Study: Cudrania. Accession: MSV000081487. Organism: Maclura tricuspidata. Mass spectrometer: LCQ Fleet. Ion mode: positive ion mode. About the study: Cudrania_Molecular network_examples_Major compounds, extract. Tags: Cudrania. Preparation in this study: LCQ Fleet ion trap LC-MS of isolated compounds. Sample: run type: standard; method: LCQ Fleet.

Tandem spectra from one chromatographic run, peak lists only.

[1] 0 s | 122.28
ABUNDANT (above 50% of base peak): 80.81 101.81 103.94 110.24 110.86
LESS ABUNDANT (10-50%): 78.95 89.94 93.99 104.91 122.05
LOW ABUNDANCE (below 10%): 58.81 59.86 94.92 106.09 106.84 107.81 114.01 119.62

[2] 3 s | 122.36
ABUNDANT (above 50% of base peak): 101.91 110.64
LESS ABUNDANT (10-50%): 80.79 103.94
LOW ABUNDANCE (below 10%): 78.90 89.94 94.90 102.85 104.81 109.23 111.84 119.67

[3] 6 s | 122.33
ABUNDANT (above 50% of base peak): 101.91 110.79
LESS ABUNDANT (10-50%): 80.73 104.00 110.15
LOW ABUNDANCE (below 10%): 59.94 78.89 88.90 89.95 93.92 94.97 104.95 119.39 122.00

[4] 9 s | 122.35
ABUNDANT (above 50% of base peak): 101.91 110.73
LESS ABUNDANT (10-50%): 103.96 110.06
LOW ABUNDANCE (below 10%): 78.82 80.84 89.91 94.00 94.83 104.92 109.00 111.85 119.33 121.99

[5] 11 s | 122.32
ABUNDANT (above 50% of base peak): 101.92 110.69
LESS ABUNDANT (10-50%): 80.83 103.99 109.96
LOW ABUNDANCE (below 10%): 59.85 78.81 88.81 89.90 93.90 94.91 103.35 104.90 119.73

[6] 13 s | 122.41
ABUNDANT (above 50% of base peak): 101.89 110.21 110.82
LOW ABUNDANCE (below 10%): 78.83 80.85 89.98 93.94 94.94 103.97 104.97 118.21 119.50 122.05

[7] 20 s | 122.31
ABUNDANT (above 50% of base peak): 101.82 110.78
LESS ABUNDANT (10-50%): 80.73 103.97 110.10 122.04
LOW ABUNDANCE (below 10%): 59.83 78.90 88.69 89.94 93.81 94.94 98.71 104.91

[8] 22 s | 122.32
ABUNDANT (above 50% of base peak): 101.91 110.78
LESS ABUNDANT (10-50%): 80.79 103.83 110.13 122.05
LOW ABUNDANCE (below 10%): 59.84 78.92 89.96 93.94 95.00 104.89

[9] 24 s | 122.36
ABUNDANT (above 50% of base peak): 101.91 110.71
LESS ABUNDANT (10-50%): 103.96 110.06
LOW ABUNDANCE (below 10%): 78.92 80.80 89.79 94.91 104.94 109.37 111.89 121.99

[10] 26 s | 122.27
ABUNDANT (above 50% of base peak): 101.85 110.59
LESS ABUNDANT (10-50%): 80.80 89.97 103.84 121.97
LOW ABUNDANCE (below 10%): 59.07 59.93 78.80 89.07 93.95 104.85 109.07

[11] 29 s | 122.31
ABUNDANT (above 50% of base peak): 101.90 110.58
LESS ABUNDANT (10-50%): 80.83 103.94
LOW ABUNDANCE (below 10%): 59.78 78.86 87.85 88.74 89.88 94.00 94.89 104.88 109.80 119.76 122.03

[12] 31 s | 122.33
ABUNDANT (above 50% of base peak): 101.88 110.72
LESS ABUNDANT (10-50%): 80.77 103.88 110.05
LOW ABUNDANCE (below 10%): 59.81 78.93 88.91 89.90 94.02 94.90 104.85 108.90 119.31

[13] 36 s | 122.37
ABUNDANT (above 50% of base peak): 101.82 110.60
LESS ABUNDANT (10-50%): 80.70 103.92
LOW ABUNDANCE (below 10%): 59.88 78.86 89.91 94.99 104.79 119.43

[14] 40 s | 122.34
ABUNDANT (above 50% of base peak): 101.83 110.66
LESS ABUNDANT (10-50%): 103.98
LOW ABUNDANCE (below 10%): 78.93 80.82 89.93 95.01 102.97 104.91 109.77 119.17 122.02

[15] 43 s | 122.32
ABUNDANT (above 50% of base peak): 101.93 110.48
LESS ABUNDANT (10-50%): 80.87 103.93
LOW ABUNDANCE (below 10%): 59.93 75.87 78.93 79.80 89.12 89.96 93.21 94.17 94.87 104.95

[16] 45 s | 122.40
ABUNDANT (above 50% of base peak): 101.90 110.79
LESS ABUNDANT (10-50%): 103.87 110.18
LOW ABUNDANCE (below 10%): 58.85 78.86 80.82 88.97 89.91 93.86 94.91 104.93 108.88 119.36

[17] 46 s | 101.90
ABUNDANT (above 50% of base peak): 90.34
LESS ABUNDANT (10-50%): 99.25
LOW ABUNDANCE (below 10%): 100.10

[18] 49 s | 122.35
ABUNDANT (above 50% of base peak): 101.90 110.71
LESS ABUNDANT (10-50%): 80.85 103.98 109.95
LOW ABUNDANCE (below 10%): 59.84 78.91 87.83 88.99 89.96 94.06 94.85 104.94 111.81 118.33 119.72 122.00

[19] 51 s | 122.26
ABUNDANT (above 50% of base peak): 101.95 103.96 110.67
LESS ABUNDANT (10-50%): 78.88 80.84 89.91 104.90 110.02 122.01
LOW ABUNDANCE (below 10%): 58.97 59.88 81.81 88.00 88.79 93.93 94.85 100.91 111.99

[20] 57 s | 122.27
ABUNDANT (above 50% of base peak): 101.88 110.65
LESS ABUNDANT (10-50%): 80.76 89.90 103.94 109.73
LOW ABUNDANCE (below 10%): 59.81 78.83 87.83 88.81 92.90 93.92 94.97 99.39 104.91 106.77 111.70 122.06

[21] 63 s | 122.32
ABUNDANT (above 50% of base peak): 101.92 110.60
LESS ABUNDANT (10-50%): 103.95 109.95
LOW ABUNDANCE (below 10%): 59.78 78.93 80.77 88.88 89.90 93.89 94.88 104.94 109.34 122.01

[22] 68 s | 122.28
ABUNDANT (above 50% of base peak): 101.90 103.90 110.78
LESS ABUNDANT (10-50%): 78.90 80.71 89.95 104.90 110.16 121.99
LOW ABUNDANCE (below 10%): 58.68 59.73 87.98 88.82 93.97 94.90 106.91 111.81 118.98

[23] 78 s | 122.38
ABUNDANT (above 50% of base peak): 101.90 110.70
LESS ABUNDANT (10-50%): 103.85
LOW ABUNDANCE (below 10%): 78.85 80.86 88.89 89.87 93.94 94.95 104.96 109.87 119.63

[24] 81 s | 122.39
ABUNDANT (above 50% of base peak): 101.91 110.69
LESS ABUNDANT (10-50%): 80.84 103.91
LOW ABUNDANCE (below 10%): 78.86 85.92 88.96 89.92 94.08 94.92 104.94 109.05 109.99 118.40 119.66 122.01

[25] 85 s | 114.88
ABUNDANT (above 50% of base peak): 73.88 82.88 96.90
LESS ABUNDANT (10-50%): 72.83 78.92 86.90 87.92 95.90
LOW ABUNDANCE (below 10%): 58.84 68.87 69.88 70.83 71.98 85.89 97.85 102.34 103.37 114.87

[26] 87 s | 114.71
ABUNDANT (above 50% of base peak): 96.92
LESS ABUNDANT (10-50%): 72.89 73.89 78.94 86.91 87.87 96.00
LOW ABUNDANCE (below 10%): 58.76 68.84 70.02 70.91 71.91 82.87 84.90 85.79 97.88 102.39 114.96

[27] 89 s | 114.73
ABUNDANT (above 50% of base peak): 73.83 96.92
LESS ABUNDANT (10-50%): 72.85 78.77 86.90 87.91 95.94 97.97
LOW ABUNDANCE (below 10%): 57.81 67.77 68.91 69.84 70.79 71.95 82.95 83.95 85.91 102.31

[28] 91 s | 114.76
ABUNDANT (above 50% of base peak): 73.89 96.90
LESS ABUNDANT (10-50%): 68.86 71.80 72.86 78.87 86.96 87.93 95.88 97.99 102.29
LOW ABUNDANCE (below 10%): 58.78 67.90 69.90 70.88 82.76 83.87 85.99

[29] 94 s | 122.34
ABUNDANT (above 50% of base peak): 101.89 110.73
LESS ABUNDANT (10-50%): 80.80 103.88 104.98 110.01 122.01
LOW ABUNDANCE (below 10%): 59.86 78.87 89.15 89.93 94.00 94.89 108.78 119.61

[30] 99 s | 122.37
ABUNDANT (above 50% of base peak): 101.89 110.78
LESS ABUNDANT (10-50%): 80.83 103.93 110.16
LOW ABUNDANCE (below 10%): 78.95 89.88 93.94 94.85 104.98 111.96 118.81 122.00
